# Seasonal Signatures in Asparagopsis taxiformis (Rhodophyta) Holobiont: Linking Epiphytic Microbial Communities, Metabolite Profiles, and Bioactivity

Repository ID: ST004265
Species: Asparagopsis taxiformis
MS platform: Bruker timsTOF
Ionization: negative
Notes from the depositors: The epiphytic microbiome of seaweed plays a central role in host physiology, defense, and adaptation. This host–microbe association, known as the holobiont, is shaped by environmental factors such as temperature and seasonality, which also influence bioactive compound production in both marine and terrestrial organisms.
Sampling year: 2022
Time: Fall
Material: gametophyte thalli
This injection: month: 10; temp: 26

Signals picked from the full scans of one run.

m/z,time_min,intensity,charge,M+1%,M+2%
136.8779,4.87,1.6e3,-,-,-
436.7341,4.87,1.5e3,-,-,-
572.5807,4.87,1.2e3,-,-,-
118.8906,4.89,4.7e3,-,-,-
589.6148,4.89,4.3e3,-,-,-
344.7807,4.89,3.8e3,-,-,-
576.5782,4.89,3.4e3,-,-,-
186.8807,4.89,2.9e3,-,-,-
410.8548,4.89,2.3e3,-,-,-
194.0462,4.89,1.6e3,-,-,-
348.7769,4.89,1.4e3,-,-,-
591.6127,4.92,5.5e3,-,-,-
556.5661,4.92,2.7e3,-,-,-
674.4671,4.92,1.7e3,-,-,-
676.4647,4.92,1.6e3,-,-,-
224.0570,4.92,1.2e3,-,-,-
226.8744,4.92,1.2e3,-,-,-
264.8101,4.94,3.5e3,-,-,-
558.5644,4.94,3.0e3,-,-,-
344.8995,4.94,2.4e3,-,-,-
370.7343,4.94,2.1e3,-,-,-
344.7370,4.94,2.0e3,-,-,-
262.8128,4.94,1.7e3,-,-,-
476.7837,4.94,1.2e3,-,-,-
574.6689,4.94,1.2e3,-,-,-
296.8233,4.97,5.0e3,-,-,-
342.9014,4.97,3.8e3,-,-,-
340.9037,4.97,2.5e3,-,-,-
622.5379,4.97,2.2e3,-,-,-
560.5634,4.97,2.0e3,-,-,-
312.8364,4.97,2.0e3,-,-,-
624.5373,4.97,1.5e3,-,-,-
300.8191,4.99,5.4e3,-,-,-
169.1234,4.99,4.0e3,-,-,-
572.6860,4.99,1.6e3,-,-,-
322.7580,4.99,1.2e3,-,-,-
224.8768,5.02,1.3e3,-,-,-
470.7944,5.02,1.3e3,-,-,-
284.7352,5.04,4.5e3,-,-,-
518.7410,5.04,2.1e3,-,-,-
332.7603,5.04,1.9e3,-,-,-
514.7451,5.07,4.5e3,-,-,-
516.7432,5.07,4.5e3,-,-,-
140.9194,5.07,3.1e3,-,-,-
456.6754,5.07,2.1e3,-,-,-
334.7577,5.07,1.9e3,-,-,-
512.7474,5.07,1.9e3,-,-,-
255.1607,5.07,1.4e3,-,-,-
566.5946,5.07,1.4e3,-,-,-
428.8210,5.07,1.3e3,-,-,-
220.8318,5.07,1.2e3,-,-,-
564.5972,5.09,3.3e3,-,-,-
562.5981,5.09,3.1e3,-,-,-
474.7693,5.09,2.3e3,-,-,-
560.5988,5.09,1.6e3,-,-,-
588.6826,5.09,1.2e3,-,-,-
426.8502,5.12,4.0e3,-,-,-
472.7707,5.12,2.5e3,-,-,-
424.8524,5.12,1.9e3,-,-,-
299.0450,5.12,1.8e3,-,-,-
718.4172,5.12,1.2e3,-,-,-
428.8485,5.14,1.9e3,-,-,-
572.6724,5.14,1.9e3,-,-,-
422.6706,5.16,7.2e3,-,-,-
358.7390,5.16,7.0e3,-,-,-
426.6656,5.16,6.8e3,-,-,-
344.8087,5.16,4.3e3,-,-,-
346.8076,5.16,4.2e3,-,-,-
126.9224,5.16,3.5e3,-,-,-
362.7349,5.16,2.4e3,-,-,-
428.6613,5.16,2.2e3,-,-,-
294.6905,5.16,1.6e3,-,-,-
282.7359,5.16,1.3e3,-,-,-
360.7374,5.19,7.5e3,-,-,-
528.6619,5.19,3.5e3,-,-,-
554.6931,5.19,3.3e3,-,-,-
124.9244,5.19,3.0e3,-,-,-
356.7415,5.19,2.4e3,-,-,-
530.6594,5.19,2.4e3,-,-,-
448.7097,5.19,1.8e3,-,-,-
342.7831,5.19,1.6e3,-,-,-
438.7250,5.19,1.3e3,-,-,-
348.7346,5.21,2.7e3,-,-,-
296.6883,5.21,2.6e3,-,-,-
241.0752,5.21,2.0e3,-,-,-
145.0148,5.21,1.6e3,-,-,-
290.7489,5.21,1.5e3,-,-,-
300.6838,5.21,1.4e3,-,-,-
414.6826,5.24,4.3e3,-,-,-
412.6828,5.24,2.2e3,-,-,-
676.6653,5.24,2.1e3,-,-,-
460.7688,5.24,1.9e3,-,-,-
462.7677,5.24,1.8e3,-,-,-
330.7428,5.24,1.5e3,-,-,-
560.6690,5.24,1.4e3,-,-,-
562.5825,5.26,7.3e3,-,-,-
560.5843,5.26,7.0e3,-,-,-
558.5871,5.26,4.1e3,-,-,-
564.5812,5.26,4.0e3,-,-,-
458.6299,5.26,3.4e3,-,-,-
472.6081,5.26,3.3e3,-,-,-
257.1768,5.26,3.0e3,-,-,-
460.6277,5.26,3.0e3,-,-,-
514.6818,5.26,2.8e3,-,-,-
301.1778,5.26,2.5e3,-,-,-
181.8424,5.26,2.4e3,-,-,-
518.6759,5.26,2.3e3,-,-,-
531.6686,5.26,2.2e3,-,-,-
456.6318,5.26,2.2e3,-,-,-
549.7596,5.26,2.2e3,-,-,-
554.6770,5.26,1.6e3,-,-,-
390.7474,5.29,7.3e3,-,-,-
642.5090,5.29,6.7e3,-,-,-
640.5107,5.29,5.4e3,-,-,-
644.5074,5.29,5.2e3,-,-,-
516.6794,5.29,3.3e3,-,-,-
638.5138,5.29,2.7e3,-,-,-
598.5181,5.29,2.5e3,-,-,-
646.5051,5.29,2.5e3,-,-,-
392.7449,5.29,2.4e3,-,-,-
608.5240,5.29,1.5e3,-,-,-
418.7601,5.29,1.5e3,-,-,-
261.0606,5.29,1.4e3,-,-,-
390.6840,5.31,6.7e3,-,-,-
600.5161,5.31,6.5e3,-,-,-
508.5736,5.31,3.5e3,-,-,-
250.7541,5.31,3.1e3,-,-,-
460.7528,5.31,2.8e3,-,-,-
452.5997,5.31,2.7e3,-,-,-
458.7550,5.31,2.6e3,-,-,-
460.6540,5.31,2.4e3,-,-,-
606.5124,5.31,2.4e3,-,-,-
760.3684,5.31,2.3e3,-,-,-
624.5221,5.31,2.1e3,-,-,-
358.9338,5.31,1.7e3,-,-,-
602.5140,5.34,7.7e3,-,-,-
620.5250,5.34,5.9e3,-,-,-
764.3643,5.34,5.2e3,-,-,-
392.6818,5.34,4.8e3,-,-,-
622.5227,5.34,4.5e3,-,-,-
618.5272,5.34,4.5e3,-,-,-
762.3660,5.34,4.4e3,-,-,-
378.7297,5.34,4.1e3,-,-,-
430.7592,5.34,3.5e3,-,-,-
432.7578,5.34,3.4e3,-,-,-
454.5971,5.34,3.2e3,-,-,-
434.7548,5.34,2.8e3,-,-,-
458.6579,5.34,2.6e3,-,-,-
456.6587,5.34,2.3e3,-,-,-
456.5944,5.34,2.1e3,-,-,-
468.6119,5.34,2.1e3,-,-,-
436.7512,5.34,1.9e3,-,-,-
292.7478,5.34,1.8e3,-,-,-
480.6591,5.34,1.6e3,-,-,-
462.7491,5.34,1.4e3,-,-,-
220.8314,5.34,1.3e3,-,-,-
386.6878,5.34,1.3e3,-,-,-
394.6804,5.34,1.2e3,-,-,-
552.6810,5.34,1.2e3,-,-,-
222.8181,5.34,1.1e3,-,-,-
310.7577,5.36,8.2e3,-,-,-
308.7598,5.36,8.0e3,-,-,-
604.5123,5.36,5.6e3,-,-,-
766.3622,5.36,5.0e3,-,-,-
470.6100,5.36,3.3e3,-,-,-
312.7558,5.36,2.9e3,-,-,-
306.7618,5.36,2.8e3,-,-,-
474.6061,5.36,1.8e3,-,-,-
434.6921,5.38,4.2e3,-,-,-
430.6963,5.38,4.2e3,-,-,-
298.6865,5.38,2.7e3,-,-,-
510.6856,5.38,2.3e3,-,-,-
221.0673,5.38,2.2e3,-,-,-
230.8720,5.38,2.2e3,-,-,-
229.8368,5.38,1.8e3,-,-,-
456.7358,5.38,1.5e3,-,-,-
584.6835,5.38,1.4e3,-,-,-
480.7443,5.41,7.8e3,-,-,-
432.6943,5.41,6.5e3,-,-,-
578.5899,5.41,4.7e3,-,-,-
576.5916,5.41,4.4e3,-,-,-
388.6860,5.41,4.2e3,-,-,-
768.3599,5.41,2.1e3,-,-,-
634.6028,5.41,1.9e3,-,-,-
444.6481,5.41,1.2e3,-,-,-
448.6452,5.43,5.8e3,-,-,-
492.6614,5.43,5.4e3,-,-,-
450.6431,5.43,5.0e3,-,-,-
438.7246,5.43,4.8e3,-,-,-
332.8272,5.43,4.6e3,-,-,-
446.6478,5.43,4.1e3,-,-,-
426.7074,5.43,3.7e3,-,-,-
490.6634,5.43,3.6e3,-,-,-
428.7023,5.43,3.5e3,-,-,-
636.6016,5.43,2.7e3,-,-,-
330.8293,5.43,2.5e3,-,-,-
574.5917,5.43,2.5e3,-,-,-
299.8019,5.43,2.3e3,-,-,-
334.8238,5.43,2.3e3,-,-,-
640.5972,5.43,1.9e3,-,-,-
